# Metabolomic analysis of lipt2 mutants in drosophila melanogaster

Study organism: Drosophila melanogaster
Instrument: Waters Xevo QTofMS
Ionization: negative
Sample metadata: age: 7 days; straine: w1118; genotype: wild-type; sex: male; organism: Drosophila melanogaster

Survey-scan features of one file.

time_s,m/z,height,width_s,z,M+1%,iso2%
749,157.089,1.9e1,18,-,-,-
749,118.968,1.1e1,5,-,-,-
750,182.072,5.1e0,6,-,-,-
750,298.920,4.1e0,8,-,-,-
750,92.931,8.1e0,18,-,-,-
750,336.973,6.0e0,10,-,-,-
751,244.151,7.0e0,8,-,-,-
751,161.079,5.1e0,7,-,-,-
751,125.040,5.1e0,5,-,-,-
752,94.928,8.2e0,8,-,-,-
752,184.098,8.1e0,6,-,-,-
752,264.135,2.6e1,9,-,-,-
752,144.978,1.4e1,7,-,-,-
752,185.083,3.0e0,6,-,-,-
752,166.871,3.0e0,5,-,-,-
754,274.166,1.3e1,6,-,-,-
754,203.032,8.8e0,6,-,-,-
754,240.944,2.0e0,6,-,-,-
754,202.097,1.3e1,4,-,-,-
754,426.023,3.0e0,7,-,-,-
755,91.054,2.3e1,6,-,-,-
755,144.973,1.3e1,6,-,-,-
755,288.176,1.2e1,8,-,-,-
755,87.009,9.1e0,36,-,-,-
756,295.202,7.1e0,4,-,-,-
757,288.184,1.0e1,6,-,-,-
757,142.023,2.1e1,14,-,-,-
757,297.138,7.1e0,4,-,-,-
758,120.929,8.1e0,6,-,-,-
758,112.896,7.1e0,3,-,-,-
758,343.133,6.1e0,6,-,-,-
759,175.102,1.0e1,6,-,-,-
759,256.115,4.1e0,4,-,-,-
759,200.097,1.4e1,6,-,-,-
759,201.104,2.0e0,3,-,-,-
761,142.020,1.9e1,11,-,-,-
761,60.019,1.2e1,18,-,-,-
761,254.974,9.0e0,6,-,-,-
761,313.207,2.1e1,6,-,-,-
761,89.027,2.0e1,4,-,-,-
761,175.095,6.1e0,4,-,-,-
762,199.143,1.4e1,6,-,-,-
762,906.872,1.0e1,5,-,-,-
762,349.187,8.1e0,5,-,-,-
762,94.924,8.1e0,12,-,-,-
762,154.087,7.7e0,3,-,-,-
762,234.978,3.0e0,5,-,-,-
762,161.083,3.0e0,4,-,-,-
762,131.071,2.0e0,10,-,-,-
763,220.101,9.9e0,6,1,20,-
764,184.098,6.5e0,6,-,-,-
764,158.246,6.1e0,5,-,-,-
764,160.937,5.1e0,6,-,-,-
764,181.072,2.9e1,10,1,17,-
764,110.897,1.4e1,4,-,-,-
764,372.030,3.0e0,5,-,-,-
765,87.046,9.1e0,13,-,-,-
765,60.017,9.1e0,11,-,-,-
765,121.035,5.2e0,6,-,-,-
765,136.947,3.0e0,6,-,-,-
766,125.046,1.0e1,5,-,-,-
766,112.897,9.1e0,4,-,-,-
766,87.009,1.1e1,6,-,-,-
767,156.077,1.1e1,6,-,-,-
767,278.108,6.1e0,5,-,-,-
767,128.003,4.1e0,3,-,-,-
768,217.047,2.6e1,8,-,-,-
768,92.931,1.1e1,7,-,-,-
768,121.030,7.1e0,4,-,-,-
768,174.108,6.1e0,6,-,-,-
769,130.943,2.8e1,16,-,-,-
769,73.030,9.1e0,4,-,-,-
769,108.900,1.9e1,7,-,-,-
769,94.928,1.0e1,3,-,-,-
769,154.089,8.2e0,4,-,-,-
771,202.099,1.2e1,6,-,-,-
772,118.966,7.1e0,6,-,-,-
772,101.935,7.1e0,6,-,-,-
772,258.149,3.0e0,6,-,-,-
773,94.923,9.1e0,6,-,-,-
773,104.957,5.0e0,6,-,-,-
773,160.938,3.0e0,6,-,-,-
773,87.046,1.4e1,13,-,-,-
773,128.007,6.1e0,7,-,-,-
773,112.896,5.1e0,6,-,-,-
773,396.056,5.1e0,7,-,-,-
773,158.254,4.1e0,3,-,-,-
773,142.115,3.0e0,6,-,-,-
774,132.947,3.0e1,7,-,-,-
774,159.102,2.7e1,4,-,-,-
774,108.904,2.3e1,18,-,-,-
774,200.095,1.8e1,6,-,-,-
774,209.006,5.1e0,8,-,-,-
775,110.900,2.0e1,49,-,-,-
775,223.021,7.1e0,6,-,-,-
775,173.087,6.1e0,6,-,-,-
775,162.939,4.1e0,4,-,-,-
775,345.139,2.0e0,5,-,-,-
775,129.017,8.1e0,4,-,-,-
775,191.090,6.1e0,4,-,-,-
